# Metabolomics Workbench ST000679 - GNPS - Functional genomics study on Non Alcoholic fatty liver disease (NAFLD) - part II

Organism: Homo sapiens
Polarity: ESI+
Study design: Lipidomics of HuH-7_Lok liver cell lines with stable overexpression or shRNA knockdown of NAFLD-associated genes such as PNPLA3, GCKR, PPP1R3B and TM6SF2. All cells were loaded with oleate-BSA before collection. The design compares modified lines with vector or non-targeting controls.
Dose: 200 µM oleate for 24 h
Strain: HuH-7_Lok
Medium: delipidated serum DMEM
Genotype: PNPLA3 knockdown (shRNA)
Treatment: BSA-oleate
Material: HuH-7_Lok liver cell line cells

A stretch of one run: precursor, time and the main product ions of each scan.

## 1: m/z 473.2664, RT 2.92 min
intense, >33%: m/z 473.263
moderate, 8-33%: m/z 59.062
faint, <8%: m/z 88.112; 249.137; 301.140; 385.353; 413.225; 413.256; 413.278; 438.360; 455.301; 455.346

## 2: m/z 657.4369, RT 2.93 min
intense, >33%: m/z 301.141
moderate, 8-33%: m/z 379.280; 640.316; 657.434
faint, <8%: m/z 584.255

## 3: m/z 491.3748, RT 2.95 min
intense, >33%: m/z 482.857; 491.376
moderate, 8-33%: m/z 89.058; 313.312; 362.222; 431.231; 474.310
faint, <8%: m/z 59.063; 133.083; 175.095; 177.111; 221.138; 321.199; 370.737

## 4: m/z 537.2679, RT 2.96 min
intense, >33%: m/z 477.248; 537.271
moderate, 8-33%: m/z 403.205; 403.220
faint, <8%: m/z 213.004; 281.051; 371.099; 379.284; 417.225; 481.160; 504.099; 520.241

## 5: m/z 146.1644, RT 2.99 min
intense, >33%: m/z 72.082; 146.164
moderate, 8-33%: m/z 84.081; 112.113; 129.137
faint, <8%: m/z 58.068; 75.094; 75.101; 104.992

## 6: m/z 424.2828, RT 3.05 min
intense, >33%: m/z 424.283
moderate, 8-33%: m/z 237.149; 266.148; 422.261
faint, <8%: m/z 89.065; 96.996; 222.123; 297.251; 309.218; 315.282; 323.230; 407.313; 407.352; 422.284

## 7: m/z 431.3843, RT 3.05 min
intense, >33%: m/z 431.385
moderate, 8-33%: m/z 228.192; 244.191
faint, <8%: m/z 149.128; 153.062; 163.143; 173.133; 209.156; 211.170; 226.181; 228.202; 321.207; 386.333; 413.310

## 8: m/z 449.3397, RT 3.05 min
intense, >33%: m/z 59.063; 449.334
faint, <8%: m/z 171.147; 214.168; 260.176; 348.234; 367.286; 368.333; 386.349; 386.368; 388.946; 414.329; 414.351; 431.317

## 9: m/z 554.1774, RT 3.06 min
intense, >33%: m/z 355.070; 371.102; 554.170
moderate, 8-33%: m/z 207.031; 223.063; 266.994; 281.048; 537.155
faint, <8%: m/z 297.081; 419.176; 419.197; 420.166; 503.114; 519.145

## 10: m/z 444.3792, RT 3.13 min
intense, >33%: m/z 444.380
moderate, 8-33%: m/z 59.062; 309.207; 310.214
faint, <8%: m/z 88.113; 185.116; 324.228; 341.302; 363.317; 383.228; 384.251; 409.317; 427.304; 427.370

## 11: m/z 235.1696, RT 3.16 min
intense, >33%: m/z 235.167
moderate, 8-33%: m/z 179.105
faint, <8%: m/z 57.071; 57.076; 91.057; 98.981; 105.067; 123.042; 156.071; 217.057; 217.133; 218.108

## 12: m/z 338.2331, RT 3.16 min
intense, >33%: m/z 59.062
moderate, 8-33%: m/z 60.066; 60.083; 123.090; 127.084; 149.019; 255.123; 278.204; 280.097; 296.167; 320.230; 321.181; 321.264
faint, <8%: m/z 278.173

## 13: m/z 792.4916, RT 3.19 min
intense, >33%: m/z 792.489
moderate, 8-33%: m/z 774.555
faint, <8%: m/z 59.062; 184.071; 345.305; 493.381; 607.481; 633.505; 651.449; 690.431; 732.483; 732.543; 734.503; 789.977

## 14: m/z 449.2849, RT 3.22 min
intense, >33%: m/z 59.062; 367.280; 449.291
moderate, 8-33%: m/z 307.249; 389.257
faint, <8%: m/z 104.991; 315.231; 386.355; 389.312; 393.082; 408.333

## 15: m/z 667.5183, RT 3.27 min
intense, >33%: m/z 667.518
moderate, 8-33%: m/z 309.210; 323.225; 607.498
faint, <8%: m/z 301.142; 324.228; 341.233; 353.237; 365.234; 383.255; 552.517; 649.436

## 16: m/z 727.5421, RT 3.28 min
intense, >33%: m/z 667.519
moderate, 8-33%: m/z 309.209; 323.227; 443.269; 607.494; 727.538
faint, <8%: m/z 383.249

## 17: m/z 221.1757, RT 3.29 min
intense, >33%: m/z 134.089; 137.061; 161.102; 179.107; 193.160
moderate, 8-33%: m/z 59.061; 82.996; 101.002; 203.110

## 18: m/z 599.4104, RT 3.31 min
intense, >33%: m/z 219.173; 220.176; 599.407
moderate, 8-33%: m/z 221.178
faint, <8%: m/z 59.062; 163.107; 205.138; 301.137; 321.135; 526.323; 539.169; 582.360; 582.388; 590.877

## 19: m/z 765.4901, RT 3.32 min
intense, >33%: m/z 705.460
moderate, 8-33%: m/z 129.102; 481.229; 487.319
faint, <8%: m/z 394.290; 421.306; 463.284; 487.228; 580.519; 624.501; 705.512; 747.510; 748.412; 748.460

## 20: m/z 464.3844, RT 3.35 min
intense, >33%: m/z 464.382
moderate, 8-33%: m/z 74.097; 423.325
faint, <8%: m/z 124.998; 184.071; 207.030; 223.063; 341.010; 343.022; 363.209; 404.225; 405.232; 447.112; 447.309

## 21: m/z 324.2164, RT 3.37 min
intense, >33%: m/z 149.022; 279.157; 324.217
moderate, 8-33%: m/z 205.085; 279.093
faint, <8%: m/z 101.063; 139.011; 223.110; 242.248; 278.263; 282.174; 289.172

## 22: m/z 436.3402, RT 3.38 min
intense, >33%: m/z 149.022; 391.287; 436.343
faint, <8%: m/z 113.132; 167.032; 195.120; 261.050; 279.166; 335.263; 376.264; 377.127; 395.299; 419.314; 419.388

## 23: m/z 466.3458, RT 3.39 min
intense, >33%: m/z 59.062; 408.291; 466.343
faint, <8%: m/z 136.045; 324.235; 349.241; 349.256; 384.270; 406.234; 425.319; 431.082; 431.100; 448.422; 449.391

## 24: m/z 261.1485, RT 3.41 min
intense, >33%: m/z 98.974; 227.191
moderate, 8-33%: m/z 99.979; 139.998; 141.005; 159.003; 159.031; 160.001; 160.045; 174.111; 201.015; 222.800; 222.912
faint, <8%: m/z 226.140

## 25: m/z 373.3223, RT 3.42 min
intense, >33%: m/z 59.063; 101.059; 111.042; 129.059; 131.059; 263.236; 355.112; 356.103; 356.313; 356.327
moderate, 8-33%: m/z 147.069; 149.070; 261.185; 271.936

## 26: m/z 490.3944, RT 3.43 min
intense, >33%: m/z 490.397
moderate, 8-33%: m/z 100.111
faint, <8%: m/z 83.085; 125.006; 184.077; 313.300; 391.268; 431.234; 431.253; 432.244; 455.266; 455.322; 473.292; 473.322

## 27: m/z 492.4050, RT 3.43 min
intense, >33%: m/z 102.127; 432.249
moderate, 8-33%: m/z 251.052; 307.107; 363.186; 411.088; 419.232; 474.327; 475.284
faint, <8%: m/z 363.164; 369.007; 399.078; 457.277; 475.164

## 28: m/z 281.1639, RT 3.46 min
intense, >33%: m/z 149.023; 150.026; 151.027
moderate, 8-33%: m/z 206.088; 207.090; 281.166
faint, <8%: m/z 84.081; 121.027; 122.033; 123.032; 198.077; 205.082

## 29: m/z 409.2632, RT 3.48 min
intense, >33%: m/z 149.023; 150.025; 349.242; 392.289
moderate, 8-33%: m/z 167.034; 280.162; 317.286
faint, <8%: m/z 136.043; 168.041; 250.182; 262.160; 299.274; 350.247; 392.347

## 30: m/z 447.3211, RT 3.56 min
intense, >33%: m/z 59.062; 387.258
moderate, 8-33%: m/z 184.074; 387.037; 406.304; 429.092; 429.334
faint, <8%: m/z 149.022; 373.227; 430.226; 430.296; 430.337; 431.075; 438.817

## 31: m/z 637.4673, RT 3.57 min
intense, >33%: m/z 581.246; 637.466
moderate, 8-33%: m/z 525.181; 628.959
faint, <8%: m/z 133.087; 177.110; 337.026; 358.373; 359.366; 393.080; 449.148; 469.123; 517.321; 629.458

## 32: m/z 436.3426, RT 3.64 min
intense, >33%: m/z 149.022; 391.287; 436.342
moderate, 8-33%: m/z 167.033; 279.162; 419.370
faint, <8%: m/z 59.062; 113.132; 261.149; 365.316; 377.123; 383.333; 385.334; 401.334

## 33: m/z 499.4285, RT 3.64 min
intense, >33%: m/z 499.428
moderate, 8-33%: m/z 59.063; 373.968; 398.158; 497.842
faint, <8%: m/z 137.092; 184.078; 338.241; 381.296; 413.260; 446.369; 482.398

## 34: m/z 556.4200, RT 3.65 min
intense, >33%: m/z 177.089; 371.222
moderate, 8-33%: m/z 133.068; 133.085; 539.256; 539.410
faint, <8%: m/z 89.058; 166.128; 225.110; 251.083; 251.093; 269.097; 521.378; 521.467

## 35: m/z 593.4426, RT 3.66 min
intense, >33%: m/z 593.444
moderate, 8-33%: m/z 584.928
faint, <8%: m/z 89.060; 133.088; 149.023; 177.109; 203.042; 205.081; 298.308; 531.211; 533.162; 533.241; 533.273; 575.439

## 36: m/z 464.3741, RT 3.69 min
intense, >33%: m/z 423.322; 447.288; 464.368
moderate, 8-33%: m/z 74.098; 88.113
faint, <8%: m/z 181.026; 382.281; 382.301; 404.269; 429.104; 429.384; 431.099; 447.122

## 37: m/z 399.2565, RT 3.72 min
intense, >33%: m/z 175.013; 301.153; 338.978; 381.307
moderate, 8-33%: m/z 59.062; 88.113; 180.981; 250.095; 299.149; 299.166; 317.117; 317.125; 353.315; 381.330

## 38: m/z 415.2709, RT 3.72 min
intense, >33%: m/z 415.271
moderate, 8-33%: m/z 397.348
faint, <8%: m/z 59.061; 88.115; 119.087; 121.099; 133.108; 173.040; 295.212; 303.152; 354.946; 355.123; 379.330; 398.319

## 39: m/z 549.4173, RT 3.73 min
intense, >33%: m/z 549.413
moderate, 8-33%: m/z 204.980; 317.102; 489.246; 540.900
faint, <8%: m/z 89.061; 133.083; 199.129; 221.137; 377.127; 406.251; 490.266; 514.366; 532.279

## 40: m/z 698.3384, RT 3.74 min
intense, >33%: m/z 698.345
moderate, 8-33%: m/z 597.221; 653.283
faint, <8%: m/z 269.161; 311.288; 401.339; 557.437; 582.269; 616.249; 637.292; 638.147; 638.297; 638.323; 654.267

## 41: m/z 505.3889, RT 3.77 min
intense, >33%: m/z 496.876; 505.389
moderate, 8-33%: m/z 89.062; 133.084
faint, <8%: m/z 85.104; 111.121; 133.065; 177.112; 243.147; 265.159; 341.343; 362.227; 397.227; 488.347

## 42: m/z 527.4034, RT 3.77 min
intense, >33%: m/z 518.889; 527.408
moderate, 8-33%: m/z 133.084
faint, <8%: m/z 59.064; 87.045; 88.117; 89.062; 177.117; 221.138; 355.789; 381.356; 407.326; 440.327; 467.137

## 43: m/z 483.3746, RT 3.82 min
intense, >33%: m/z 349.243; 474.863; 483.375
moderate, 8-33%: m/z 340.210; 423.281
faint, <8%: m/z 89.060; 133.083; 177.109; 270.280; 353.224; 385.366; 442.331; 459.275; 475.367

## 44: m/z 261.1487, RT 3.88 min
intense, >33%: m/z 98.975; 99.977; 140.002; 261.147
moderate, 8-33%: m/z 141.004; 145.103; 158.996; 159.032; 159.999; 160.034; 200.023; 201.040; 201.072; 226.184

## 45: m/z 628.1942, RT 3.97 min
intense, >33%: m/z 355.069; 371.100; 628.191
moderate, 8-33%: m/z 223.064; 266.997; 281.050; 297.080; 341.017; 429.091; 445.121; 593.155
faint, <8%: m/z 238.151; 414.267; 611.330

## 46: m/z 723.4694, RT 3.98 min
intense, >33%: m/z 219.174; 723.479
moderate, 8-33%: m/z 706.439
faint, <8%: m/z 163.114; 184.075; 413.269; 650.378; 650.409

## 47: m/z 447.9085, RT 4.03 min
intense, >33%: m/z 169.091; 177.090; 429.358
moderate, 8-33%: m/z 58.073; 71.084

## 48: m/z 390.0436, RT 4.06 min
intense, >33%: m/z 149.025; 167.032; 279.158
moderate, 8-33%: m/z 227.134; 279.171; 355.260; 373.278; 373.331
faint, <8%: m/z 129.053; 373.163

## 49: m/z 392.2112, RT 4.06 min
intense, >33%: m/z 149.023; 150.026
moderate, 8-33%: m/z 71.087; 167.034; 168.037; 280.163
faint, <8%: m/z 57.073; 72.090; 113.133; 114.136; 121.028; 261.149; 262.152; 279.160

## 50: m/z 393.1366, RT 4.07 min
intense, >33%: m/z 149.023; 150.026; 151.028
moderate, 8-33%: m/z 167.033; 168.037; 169.039; 281.165
faint, <8%: m/z 57.072; 71.087; 72.090; 113.132; 114.136; 263.154; 280.162

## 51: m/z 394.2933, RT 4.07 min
intense, >33%: m/z 149.023; 150.026; 151.028; 152.030; 394.293
moderate, 8-33%: m/z 168.037; 169.039; 281.168; 282.166
faint, <8%: m/z 57.073; 71.087; 167.033; 170.041; 263.154

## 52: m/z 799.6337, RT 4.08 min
intense, >33%: m/z 391.285; 392.289
moderate, 8-33%: m/z 149.023; 150.026; 167.034; 279.160; 280.163
faint, <8%: m/z 113.133; 168.037; 261.149; 262.153; 408.313; 409.314

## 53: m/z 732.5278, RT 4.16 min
intense, >33%: m/z 732.534
moderate, 8-33%: m/z 184.073; 573.491; 714.508
faint, <8%: m/z 309.241; 547.327; 591.470; 591.505; 672.343; 679.439; 697.423; 697.469; 715.336; 715.466

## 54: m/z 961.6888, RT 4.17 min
intense, >33%: m/z 413.266; 961.675
moderate, 8-33%: m/z 571.398

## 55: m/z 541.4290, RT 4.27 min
intense, >33%: m/z 235.086; 395.364; 438.430; 481.256; 524.399
moderate, 8-33%: m/z 151.123; 262.979; 301.133; 439.290; 497.215; 506.379; 523.460; 524.356; 524.410

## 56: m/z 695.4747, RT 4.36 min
intense, >33%: m/z 219.174; 695.484
moderate, 8-33%: m/z 580.537
faint, <8%: m/z 59.063; 184.071; 185.072; 203.139; 297.124; 415.277; 416.268; 622.365; 635.363; 639.326; 677.549

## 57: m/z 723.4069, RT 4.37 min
intense, >33%: m/z 270.244; 582.509; 705.522; 723.402
moderate, 8-33%: m/z 184.074
faint, <8%: m/z 59.064; 185.075; 406.245; 496.347; 564.499; 662.458; 706.485

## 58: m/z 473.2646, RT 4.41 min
intense, >33%: m/z 473.263
moderate, 8-33%: m/z 59.063; 413.268
faint, <8%: m/z 83.065; 102.129; 195.065; 301.139; 357.142; 378.925; 413.119; 414.268; 415.274; 471.744

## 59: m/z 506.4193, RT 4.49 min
intense, >33%: m/z 88.113; 377.183; 489.316; 506.423
moderate, 8-33%: m/z 433.239; 433.252; 471.344
faint, <8%: m/z 116.026; 116.141; 489.414

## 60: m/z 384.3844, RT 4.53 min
intense, >33%: m/z 366.375; 384.385
moderate, 8-33%: m/z 302.146; 336.365
faint, <8%: m/z 297.233; 301.151; 348.357; 367.291; 367.355; 367.373

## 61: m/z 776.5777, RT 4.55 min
intense, >33%: m/z 776.579
moderate, 8-33%: m/z 184.073; 758.570
faint, <8%: m/z 125.000; 185.077; 368.389; 385.275; 386.276; 386.401; 617.483; 617.522; 635.449; 635.505; 635.544

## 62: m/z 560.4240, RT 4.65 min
intense, >33%: m/z 560.421
moderate, 8-33%: m/z 88.111
faint, <8%: m/z 59.061; 170.136; 287.200; 313.275; 313.293; 525.416; 543.370

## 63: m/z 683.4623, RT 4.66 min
intense, >33%: m/z 500.443; 623.320; 624.439
moderate, 8-33%: m/z 510.188; 511.192; 567.253; 622.314; 643.299
faint, <8%: m/z 59.060; 184.072; 272.210; 336.181; 566.252; 621.320

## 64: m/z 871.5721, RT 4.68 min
intense, >33%: m/z 871.570
moderate, 8-33%: m/z 387.282; 683.517; 812.464; 853.572
faint, <8%: m/z 184.069; 250.182; 251.120; 643.303; 771.442; 811.445; 853.496; 853.543; 853.618

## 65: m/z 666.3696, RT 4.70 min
intense, >33%: m/z 621.311; 666.370
moderate, 8-33%: m/z 509.185
faint, <8%: m/z 335.176; 433.154; 453.123; 565.248

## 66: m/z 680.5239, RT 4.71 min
intense, >33%: m/z 59.063; 621.311; 680.524
moderate, 8-33%: m/z 184.073; 509.188; 565.250
faint, <8%: m/z 60.064; 223.055; 271.205; 279.116; 335.178; 453.124; 622.313; 678.195

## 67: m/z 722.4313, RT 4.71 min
intense, >33%: m/z 621.312; 722.430
moderate, 8-33%: m/z 102.129
faint, <8%: m/z 184.074; 509.186; 565.247

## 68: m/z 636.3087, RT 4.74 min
intense, >33%: m/z 184.075; 495.437; 565.246; 621.320
moderate, 8-33%: m/z 163.149; 282.271; 495.459; 509.192; 619.289; 621.290
faint, <8%: m/z 71.091; 521.445; 619.434

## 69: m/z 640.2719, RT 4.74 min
intense, >33%: m/z 623.317
moderate, 8-33%: m/z 510.190; 511.193; 567.254; 622.314
faint, <8%: m/z 223.052; 280.117; 335.179; 336.181; 337.183; 454.127; 455.130; 509.183; 566.251

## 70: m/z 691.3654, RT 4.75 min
intense, >33%: m/z 691.363
moderate, 8-33%: m/z 71.062; 184.072
faint, <8%: m/z 69.047; 301.145; 413.266; 576.525; 623.311; 673.523

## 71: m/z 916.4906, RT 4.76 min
intense, >33%: m/z 621.309; 638.335
moderate, 8-33%: m/z 565.246; 916.489
faint, <8%: m/z 509.186

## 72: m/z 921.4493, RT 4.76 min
intense, >33%: m/z 643.294; 921.446
moderate, 8-33%: m/z 301.140

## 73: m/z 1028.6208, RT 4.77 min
intense, >33%: m/z 621.310; 638.336
moderate, 8-33%: m/z 565.245; 1028.608
faint, <8%: m/z 391.286; 509.186

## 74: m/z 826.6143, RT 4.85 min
intense, >33%: m/z 184.073; 808.584
moderate, 8-33%: m/z 325.271; 326.277; 386.274; 391.284; 419.317; 767.507
faint, <8%: m/z 327.283; 385.273; 387.276; 643.516; 768.583; 809.536

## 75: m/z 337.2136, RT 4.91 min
intense, >33%: m/z 59.063; 337.217
faint, <8%: m/z 279.099

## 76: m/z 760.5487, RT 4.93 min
intense, >33%: m/z 760.549
moderate, 8-33%: m/z 184.073; 601.520; 619.528; 702.509; 742.540
faint, <8%: m/z 139.123; 313.277; 339.286; 341.291; 571.465; 618.511; 701.444; 719.304

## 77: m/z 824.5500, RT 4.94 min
intense, >33%: m/z 184.072; 325.273; 385.274; 641.513; 765.499; 806.565; 807.511
moderate, 8-33%: m/z 635.511; 789.521
faint, <8%: m/z 339.289; 547.475; 771.472; 789.494; 790.556

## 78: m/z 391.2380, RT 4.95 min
intense, >33%: m/z 149.023
moderate, 8-33%: m/z 167.033; 279.159
faint, <8%: m/z 71.087; 113.132; 261.148

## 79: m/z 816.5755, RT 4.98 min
intense, >33%: m/z 816.574
moderate, 8-33%: m/z 184.072; 798.566
faint, <8%: m/z 219.171; 633.511; 659.398; 675.526; 686.443; 687.395; 757.506; 758.539; 780.537; 782.573; 799.538

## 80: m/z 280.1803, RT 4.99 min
intense, >33%: m/z 149.023; 150.026
moderate, 8-33%: m/z 206.090
faint, <8%: m/z 121.028; 122.032; 205.085

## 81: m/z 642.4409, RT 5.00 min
intense, >33%: m/z 625.410; 642.444
moderate, 8-33%: m/z 105.069
faint, <8%: m/z 309.261; 385.290; 505.358; 519.320; 589.474; 607.404; 607.451; 625.322; 625.498

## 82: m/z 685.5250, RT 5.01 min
intense, >33%: m/z 685.526
moderate, 8-33%: m/z 502.463; 626.451; 644.302
faint, <8%: m/z 146.978; 480.472; 544.442; 643.292; 668.541

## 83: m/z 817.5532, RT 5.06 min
intense, >33%: m/z 688.395; 817.549
moderate, 8-33%: m/z 219.174; 526.291; 632.332; 744.452; 800.521
faint, <8%: m/z 163.111; 184.073; 364.187; 470.227; 505.230; 576.272; 799.568

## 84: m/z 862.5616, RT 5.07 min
intense, >33%: m/z 363.291; 385.270; 845.527; 862.566
moderate, 8-33%: m/z 361.277; 387.290; 827.524
faint, <8%: m/z 673.522; 698.523; 785.489; 804.618; 809.523; 844.595; 845.592

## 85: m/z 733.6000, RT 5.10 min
intense, >33%: m/z 675.543
moderate, 8-33%: m/z 184.073; 733.590

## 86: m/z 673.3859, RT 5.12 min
intense, >33%: m/z 184.075; 395.327; 656.492
moderate, 8-33%: m/z 301.143; 394.306; 532.461; 575.511

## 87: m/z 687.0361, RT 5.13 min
intense, >33%: m/z 184.072; 675.545; 676.550; 678.508; 687.027
moderate, 8-33%: m/z 149.022; 279.164; 391.288; 392.292; 514.469; 515.462; 638.456; 639.449; 639.484

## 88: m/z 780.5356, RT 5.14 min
intense, >33%: m/z 780.538
moderate, 8-33%: m/z 184.073; 682.560; 700.572
faint, <8%: m/z 264.268; 502.500; 520.507; 537.344; 550.355; 593.398; 621.436; 639.497; 650.439; 698.534

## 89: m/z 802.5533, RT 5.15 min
intense, >33%: m/z 184.073; 784.580
moderate, 8-33%: m/z 643.532
faint, <8%: m/z 185.076; 339.292; 349.274; 722.542

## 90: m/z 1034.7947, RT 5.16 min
intense, >33%: m/z 414.264; 638.460; 643.319; 644.287; 678.500; 678.527; 697.515; 701.494
moderate, 8-33%: m/z 679.505; 692.525; 696.005; 700.481; 700.500; 999.626

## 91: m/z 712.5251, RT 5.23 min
intense, >33%: m/z 184.072; 523.475; 529.422; 653.417; 701.559
moderate, 8-33%: m/z 540.470; 571.462; 664.474; 700.493; 701.485
faint, <8%: m/z 507.427; 653.486; 659.515; 695.468
